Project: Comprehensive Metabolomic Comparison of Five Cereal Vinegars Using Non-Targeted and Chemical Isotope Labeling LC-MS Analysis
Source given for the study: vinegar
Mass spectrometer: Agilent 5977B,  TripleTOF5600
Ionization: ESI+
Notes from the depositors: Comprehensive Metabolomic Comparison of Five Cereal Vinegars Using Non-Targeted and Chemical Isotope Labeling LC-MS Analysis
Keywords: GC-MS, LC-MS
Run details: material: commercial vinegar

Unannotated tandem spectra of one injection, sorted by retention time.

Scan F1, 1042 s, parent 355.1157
355.116:27 337.245:30 309.114:14 266.999:53 241.092:13 234.076:19 212.143:15 211.151:12 205.046:22 166.085:18 162.088:19 137.061:54 120.081:100 73.047:12

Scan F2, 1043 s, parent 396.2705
396.270:100 378.266:9 378.256:8 378.213:7 350.143:5 254.165:5 237.158:13 220.087:6 207.121:6 174.052:5 140.109:14 138.091:18 77.044:3 72.085:10

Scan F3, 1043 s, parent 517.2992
403.136:53 362.167:100 273.093:87 261.120:74 260.095:85 233.135:20 184.111:18 86.101:24

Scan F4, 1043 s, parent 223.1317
207.033:100 191.002:86 175.978:6 164.984:12 162.972:7 160.951:7 149.024:6 133.015:13 118.998:9 115.006:5 73.050:7

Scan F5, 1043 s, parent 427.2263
381.164:100 319.113:46 131.090:29

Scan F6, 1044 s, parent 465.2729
447.256:26 447.197:13 419.188:100 352.211:34 349.148:17 303.096:11 288.054:31 152.063:15 121.100:13 109.103:6 70.064:20

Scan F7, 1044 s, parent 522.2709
494.257:16 436.138:15 375.201:42 373.150:56 338.146:27 338.135:100 281.041:12 250.101:46 177.045:10 166.086:28 85.028:20

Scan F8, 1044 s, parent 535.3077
535.302:100 471.165:7 438.255:21 438.230:7 392.270:4 392.242:13 370.204:7 333.192:4 325.176:18 322.118:8 319.227:4 285.115:6 151.075:4 138.054:5

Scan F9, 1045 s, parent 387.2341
387.236:100 323.126:8 293.091:13 263.090:10 256.175:6 237.053:12 202.091:4 191.064:12 175.074:13 174.071:13 157.070:5 151.038:6 123.046:4 72.084:8

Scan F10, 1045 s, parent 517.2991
517.298:43 379.158:74 344.164:35 261.130:62 233.130:87 201.123:81 184.110:52 136.078:100

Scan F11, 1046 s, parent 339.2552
223.192:78 165.104:100 131.083:30 86.099:24 81.072:70

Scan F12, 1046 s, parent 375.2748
357.199:29 357.148:100 339.249:42 297.133:39 291.230:52 271.000:62 217.162:33 183.056:20 147.119:18 145.103:45 123.114:25 77.041:20 73.048:26 55.021:17

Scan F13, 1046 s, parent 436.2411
436.246:69 418.245:24 418.223:100 401.227:6 390.157:23 305.143:81 291.128:15 209.124:8 206.079:4 164.107:44 149.018:14 136.101:13 108.043:6

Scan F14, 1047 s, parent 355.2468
267.005:56 266.989:32 250.971:62 166.088:50 165.069:100 154.155:48 143.088:12 138.055:74 129.070:22 120.080:85 91.053:65 73.049:83 70.067:16 65.040:39

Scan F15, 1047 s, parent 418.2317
400.187:19 349.060:9 305.155:16 292.046:12 229.151:100 181.043:16 168.080:24 153.055:6 129.064:5 120.084:25 120.076:5 77.039:4 70.067:42

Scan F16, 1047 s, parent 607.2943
513.143:5 445.244:17 440.164:4 440.141:4 412.139:33 325.109:15 283.194:100 265.192:15 265.169:13 251.158:22 233.153:54 173.129:8 145.052:10 85.028:6

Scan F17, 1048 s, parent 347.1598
347.163:26 182.089:65 182.079:37 175.040:18 164.074:47 154.087:100 139.116:22 138.097:43 138.053:22 136.079:54 131.075:21 126.092:47 108.084:33 69.071:19

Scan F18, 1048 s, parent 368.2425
350.148:38 320.219:24 314.218:12 302.206:100 284.199:17 214.164:30 109.102:7 95.055:26 91.052:6

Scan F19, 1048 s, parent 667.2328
667.234:100 545.120:3 440.153:11 440.129:3 355.083:2 341.009:6 294.150:2

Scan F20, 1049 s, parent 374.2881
358.074:75 284.045:11 267.996:54 252.963:16 251.981:16 239.157:15 238.182:100 211.059:19 189.118:21 151.082:24 115.040:14 73.046:18 69.073:11 62.063:31

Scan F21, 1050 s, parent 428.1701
383.116:100 351.077:6 351.053:5 350.077:7 333.073:15 323.104:6 321.077:8 319.070:16 307.094:13 291.062:7 281.144:12 279.070:5 262.069:8 241.098:7

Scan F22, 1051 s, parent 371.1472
355.070:35 281.050:15 277.093:6 266.999:100 265.018:11 250.969:38 248.988:14 222.936:13 207.029:4 178.967:9 133.011:6 129.055:6 101.060:5 73.048:29

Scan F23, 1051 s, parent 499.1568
499.152:100 384.131:11 353.184:5 255.165:14 116.071:3

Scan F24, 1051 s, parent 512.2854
512.287:100 494.280:47 494.210:11 494.136:15 417.207:14 332.218:97 205.111:10 192.104:7 177.055:9 160.141:4 136.108:8 70.070:11

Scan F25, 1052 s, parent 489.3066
443.192:14 374.233:46 335.202:16 268.132:7 261.158:100 233.175:17 233.162:51 229.162:20 229.148:21 219.152:6 151.079:5 120.080:68 116.074:29 86.098:29

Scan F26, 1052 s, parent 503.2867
485.245:41 310.207:33 279.179:23 279.161:47 197.129:79 166.087:48 129.069:21 120.083:72 86.104:35 86.096:100 69.072:31

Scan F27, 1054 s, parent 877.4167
877.421:51 860.401:11 859.370:11 731.329:19 730.342:10 616.307:20 506.230:100 489.206:11 469.249:9 360.147:16 359.177:9 262.114:13 245.130:11 245.072:9

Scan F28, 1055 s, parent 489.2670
489.265:100 374.245:22 261.163:56 261.139:6 246.126:3 233.165:51 229.155:20 120.078:16 116.071:4 86.099:21 69.071:2

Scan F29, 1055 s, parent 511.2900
511.289:100 447.051:9 414.242:9 361.165:5 311.172:5 281.155:2 229.065:2 86.099:3

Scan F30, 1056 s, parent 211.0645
194.116:21 183.146:100 167.073:25 165.056:13 155.053:25 149.063:12 138.129:43 98.064:5 95.092:19 86.097:27 71.951:17 70.066:64 56.967:30

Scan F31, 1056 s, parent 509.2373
509.236:100 491.295:7 412.199:16 315.138:5 315.123:3 253.161:1 213.128:3 178.086:2 121.032:2 120.083:2

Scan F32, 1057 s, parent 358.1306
341.091:42 341.072:9 244.095:100 243.092:15 240.146:8 216.105:43 152.056:4 132.100:6 128.057:5 110.064:5 86.097:38 77.037:4

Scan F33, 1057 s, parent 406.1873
388.219:43 371.147:100 335.133:51 321.115:23 293.205:22 253.100:17 229.123:39 193.087:39 161.056:84 151.072:27 137.065:58 137.056:96 122.038:38 86.101:36

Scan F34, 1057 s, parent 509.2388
509.238:100 473.232:2 463.147:3 422.233:2 412.183:11 412.157:11 213.124:5 89.057:3

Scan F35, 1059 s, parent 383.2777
383.282:100 365.194:10 365.155:2 365.137:3 365.104:25 365.087:3 305.088:8 289.079:6 280.101:6 279.052:1 277.098:3 251.082:3 234.064:4 209.076:6

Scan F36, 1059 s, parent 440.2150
440.219:100 295.123:7 295.093:10 293.164:9 293.146:20 259.098:3 223.100:9 204.076:9 198.110:7 170.111:19 144.101:29

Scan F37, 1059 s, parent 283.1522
283.155:100 193.048:4 182.152:7 173.134:5 165.078:5 163.006:3 147.119:7 142.122:13 135.095:3 91.055:3 81.072:4 77.037:2

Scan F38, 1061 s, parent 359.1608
359.156:21 317.130:13 313.147:32 281.075:12 267.101:6 267.080:35 228.125:22 194.082:76 191.067:15 186.046:5 166.123:14 166.084:100 128.061:8 85.066:5

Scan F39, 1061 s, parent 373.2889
357.080:25 357.056:25 355.145:21 283.049:37 268.996:100 267.997:17 267.015:28 266.994:27 252.973:33 252.952:17 250.983:15 250.964:14 86.098:28 73.047:34

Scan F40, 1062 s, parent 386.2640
368.259:60 340.158:10 298.081:9 255.167:9 227.177:12 225.158:14 193.099:11 166.069:14 157.093:34 98.075:11 86.097:100 69.075:7

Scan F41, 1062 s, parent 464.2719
446.337:13 428.342:18 418.179:24 377.101:17 351.193:100 350.084:11 305.186:31 287.138:15 272.151:15 252.129:7 241.052:9 238.097:73 226.148:13

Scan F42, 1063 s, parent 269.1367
149.097:45 137.062:43 81.070:100 70.065:31 55.059:82

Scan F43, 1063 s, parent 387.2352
313.101:100 259.111:45 205.050:20 182.086:29

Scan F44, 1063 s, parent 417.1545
417.159:22 399.265:26 399.219:13 296.067:15 267.091:32 233.074:20 214.096:13 191.059:15 181.046:72 173.064:17 167.071:100 161.136:22 145.069:21 93.076:12

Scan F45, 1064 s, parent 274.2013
256.103:6 228.082:12 201.045:100 198.092:8 143.055:5 119.085:4 77.042:17

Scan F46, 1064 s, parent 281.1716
281.174:100 263.156:5 207.035:5 205.025:10 195.092:9 151.031:17 150.039:12 150.019:8 149.021:15 121.026:7 73.045:5

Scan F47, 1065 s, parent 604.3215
604.318:40 586.289:98 412.238:66 350.208:30 299.169:28 279.176:54 271.172:100 251.135:38 211.142:35 186.092:33 183.150:44 166.086:42 136.077:57 103.061:33

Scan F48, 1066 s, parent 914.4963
914.497:26 896.483:13 749.411:100 636.355:11 636.327:21 618.319:68 593.319:14 565.305:15 547.277:12 494.262:11 478.272:38 421.246:22 393.247:19 294.184:8

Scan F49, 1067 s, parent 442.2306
442.224:100 329.127:7 295.158:23 282.077:7 277.152:7 249.143:13 212.127:15 196.091:20 130.048:7 99.043:8

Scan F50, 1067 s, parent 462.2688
426.264:45 365.190:31 341.018:40 283.195:73 283.178:37 273.106:27 265.185:80 233.156:100 207.029:31 190.095:8 187.148:30 147.119:20 135.112:13 121.100:66

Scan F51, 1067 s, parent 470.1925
417.228:4 339.103:11 267.151:31 239.109:9 226.088:49 198.112:6 198.088:100 170.094:54 154.085:5 131.047:6

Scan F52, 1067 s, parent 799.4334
799.441:57 781.343:40 668.329:30 500.259:16 432.231:24 387.163:57 353.169:22 334.186:5 300.194:100 240.096:22 169.090:17 120.082:6 70.064:7

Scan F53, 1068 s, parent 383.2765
383.275:100 337.165:7 267.092:6 254.055:2 228.105:6 224.087:4 203.091:2 190.079:5 169.082:6 165.073:5 159.079:6 57.035:1

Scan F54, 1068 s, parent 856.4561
856.454:6 594.326:100 594.284:5 481.237:88 453.239:12 368.157:77 351.135:8 263.152:4 257.127:8 240.105:11

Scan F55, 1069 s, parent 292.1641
274.216:100 246.155:64 204.115:14 196.099:20 190.105:13 190.089:60 178.097:45 178.086:13 133.086:25 133.070:47 120.077:16 93.045:19 87.101:14 85.032:18

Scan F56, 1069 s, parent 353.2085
307.128:67 307.098:100 293.085:65 261.064:31 232.051:58 207.119:41 165.073:12 95.086:28

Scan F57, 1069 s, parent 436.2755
436.274:100 390.211:21 349.185:7 321.193:19 293.206:12 277.194:24 217.086:21 151.070:4 149.021:4 124.043:12 124.035:24

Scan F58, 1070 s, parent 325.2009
289.177:82 211.108:56 171.113:38 169.105:25 167.081:38 166.121:100 155.082:36 133.107:34 123.083:32 119.094:32 105.067:75 82.070:18 81.073:26 55.021:22

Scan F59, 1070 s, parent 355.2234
291.234:12 267.005:12 250.958:13 231.070:19 184.133:10 165.073:16 144.102:68 137.060:100 122.035:23 109.067:10 94.038:14 86.099:14 73.048:10 70.070:25

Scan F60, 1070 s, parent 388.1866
388.192:40 371.083:12 355.081:46 355.065:92 281.054:20 281.046:25 267.002:100 250.970:44 248.984:10 147.061:10 138.090:15 133.017:11 129.056:15 73.048:36

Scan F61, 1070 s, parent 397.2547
397.256:100 379.228:10 351.188:8 343.183:6 247.089:7 71.930:2 70.063:1

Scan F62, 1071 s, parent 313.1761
313.175:43 295.014:37 196.092:15 168.106:70 168.093:21 100.039:100 83.051:15 72.049:14 70.067:5

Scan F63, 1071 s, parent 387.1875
369.172:28 342.139:27 329.143:20 288.123:100 285.143:25 207.063:5 189.049:25 159.091:19 153.064:5 79.056:13

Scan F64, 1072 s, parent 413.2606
413.265:100 395.212:20 377.267:26 354.126:19 349.177:19 300.096:18 273.107:11 260.099:5 211.057:25 167.063:22 127.074:8

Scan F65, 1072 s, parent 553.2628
553.266:100 535.279:80 474.232:22 446.212:41 381.102:15 375.146:62 365.113:20 360.137:15 240.106:16 199.064:15 195.071:18 166.085:17 86.099:12 70.067:22

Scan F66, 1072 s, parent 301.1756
269.073:63 265.176:47 201.116:54 187.131:13 184.137:52 159.019:36 135.104:100 130.088:76 118.080:10 95.016:19 72.083:57 71.049:48 57.072:22 55.058:7

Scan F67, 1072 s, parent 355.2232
355.220:16 337.116:23 277.090:10 267.003:56 250.977:16 222.942:18 201.059:13 188.041:13 144.100:100 137.060:65 99.048:22 86.096:19 73.048:15 70.067:47

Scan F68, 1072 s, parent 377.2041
377.200:100 359.151:8 295.099:7 218.118:5 200.108:21 137.056:9 120.084:33 111.079:5 107.085:2 103.055:4 99.046:12 91.056:4

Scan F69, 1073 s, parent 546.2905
546.294:34 482.180:16 465.166:10 277.160:16 270.139:100 259.144:12 249.156:8 178.085:32 173.088:33 150.090:29 132.078:6

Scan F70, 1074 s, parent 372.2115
356.074:47 355.117:13 268.000:100 267.000:51 251.966:37 250.959:14 223.930:27 207.005:18 198.153:18 147.076:28 130.052:11 86.097:13 74.051:11 73.048:31

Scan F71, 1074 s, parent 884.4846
884.482:55 866.471:13 719.412:94 691.394:6 606.323:100 604.366:5 578.318:8 535.287:74 478.266:27 464.261:6 421.246:19 393.251:21 294.188:6 257.163:5

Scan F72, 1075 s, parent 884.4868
884.485:64 719.404:97 691.420:8 691.392:8 606.323:100 578.312:6 563.322:12 535.286:84 478.263:35 421.247:20 393.249:17 294.178:9 285.155:6 271.173:5

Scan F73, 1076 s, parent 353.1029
353.102:100 335.087:18 321.082:52 309.110:23 277.091:17 265.081:32 262.054:14 251.074:11 250.059:14 237.087:14 234.064:14 222.077:26 206.065:25 189.069:35

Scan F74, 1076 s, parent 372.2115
356.065:64 282.051:21 268.001:100 266.997:45 266.029:10 251.970:51 250.970:41 226.146:11 147.078:13 130.050:23 101.067:18 86.098:21 84.047:16 73.048:34

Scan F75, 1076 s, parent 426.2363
408.183:100 390.245:65 385.117:86 249.125:35 233.164:67 209.080:16 182.001:45 120.082:66 86.101:51

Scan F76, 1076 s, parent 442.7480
322.183:92 299.155:30 213.146:75 185.164:93 166.088:66 166.077:44 157.096:64 120.083:47 86.099:87 86.091:32 70.062:100

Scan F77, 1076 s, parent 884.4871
884.486:58 719.419:84 691.429:7 691.399:7 606.323:100 563.325:12 563.298:14 535.285:81 507.290:8 478.266:26 421.256:9 421.238:11 393.253:13 294.176:7

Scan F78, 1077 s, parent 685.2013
667.315:71 469.174:60 430.072:100 429.087:64 391.128:27 365.193:39 365.163:39 355.052:26 342.020:38 342.005:51 341.027:83 223.071:31 221.079:31 73.050:29

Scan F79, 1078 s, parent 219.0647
203.145:75 201.143:30 201.127:100 151.039:35 117.077:8 77.039:19 71.957:18 56.966:11 56.945:5

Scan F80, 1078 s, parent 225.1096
209.033:100 208.995:13 192.999:77 166.981:42 164.974:9 162.958:24 147.005:8 134.914:12 120.995:13 105.031:12 55.933:5

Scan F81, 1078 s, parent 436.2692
436.266:77 323.041:21 277.187:20 167.057:11 149.027:11 145.100:7 135.113:14 135.078:15 124.039:100 86.096:7 79.061:21 67.057:7

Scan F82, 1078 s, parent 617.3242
617.320:100 335.083:11 319.063:21 263.144:5

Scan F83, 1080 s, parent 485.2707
485.266:100 416.147:8 413.131:6 326.237:3 323.113:5 295.241:10 295.225:22 249.084:1 185.167:1 109.107:2 98.985:3 86.105:3 86.095:3

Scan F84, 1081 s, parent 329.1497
311.082:21 283.095:18 275.197:13 265.067:17 237.088:29 204.057:15 196.053:19 196.046:11 188.105:11 155.067:7 143.082:25 98.984:100 86.097:7 81.073:7

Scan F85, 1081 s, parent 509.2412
491.195:100 412.180:73 249.145:29 249.135:43 213.120:13 213.113:92 166.061:12 136.080:53 86.096:42 70.068:45

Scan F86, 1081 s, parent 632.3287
632.320:100 501.242:8 392.261:9 392.241:8 256.128:6 243.135:12 213.085:6 136.073:5 120.083:3

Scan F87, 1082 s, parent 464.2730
464.272:100 446.316:5 418.245:2 351.187:34 333.165:3 326.138:4 319.235:2 305.211:2 305.174:5 290.112:4 252.117:24 234.115:2 206.110:2 152.074:2

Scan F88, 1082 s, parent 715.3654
715.376:15 697.241:6 582.343:11 582.311:11 554.328:10 491.262:5 435.253:6 378.163:100 281.112:7 245.135:4 245.121:8 217.133:23

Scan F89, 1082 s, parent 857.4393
857.444:18 595.300:100 567.293:5 482.219:32 454.228:9 369.142:35 352.100:8 341.144:6 263.138:5 240.097:11

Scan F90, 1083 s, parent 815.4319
815.421:13 798.361:17 684.323:81 666.310:23 591.335:21 591.300:100 538.269:14 469.237:6 347.139:16 332.165:16 314.138:42 242.150:14 239.132:18 216.095:9

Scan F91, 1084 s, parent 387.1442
323.127:100 236.135:9 217.087:9 209.096:25 203.066:17 167.068:61 159.077:30 151.036:29 115.058:6
